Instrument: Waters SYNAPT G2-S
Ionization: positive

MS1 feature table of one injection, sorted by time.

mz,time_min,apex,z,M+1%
209.1320,10.82,1.6e5,-,-
502.2571,10.82,6.7e4,-,-
484.2466,10.82,5.4e4,-,-
199.1478,10.82,2.8e4,-,-
128.0621,10.82,2.7e4,-,-
211.1475,10.82,2.7e4,-,-
208.0632,10.82,2.4e4,-,-
155.0854,10.82,2.2e4,-,-
153.0694,10.82,2.1e4,-,-
366.1719,10.82,1.8e4,-,-
241.1581,10.82,1.7e4,-,-
185.1320,10.82,1.6e4,-,-
229.1574,10.82,1.6e4,-,-
171.1165,10.82,1.5e4,-,-
197.1319,10.82,1.4e4,-,-
560.2594,10.91,7.9e4,1,26
631.3431,10.91,1.2e4,-,-
542.2489,11.03,4.2e4,1,29
673.2256,11.03,1.3e4,1,29
430.2917,11.11,5.2e4,-,-
511.2993,11.11,3.2e4,1,29
471.3069,11.11,1.3e4,1,45
393.3127,11.11,1.2e4,-,-
435.2865,11.11,1.1e4,-,-
613.3324,11.11,1.1e4,-,-
391.2067,11.18,4.4e4,-,-
455.3124,11.18,2.3e4,-,-
489.3167,11.18,2.0e4,-,-
411.3231,11.18,1.4e4,-,-
497.3209,11.26,1.2e4,-,-
429.2588,11.32,3.2e5,1,23
353.2457,11.32,1.4e5,1,23
371.2561,11.32,1.0e5,-,-
504.2721,11.32,8.3e4,1,28
389.2665,11.32,4.4e4,-,-
486.2619,11.32,4.2e4,-,-
335.2349,11.32,3.1e4,-,-
464.2801,11.41,1.2e6,1,26
339.2667,11.41,3.8e4,-,-
439.3178,11.41,3.3e4,1,28
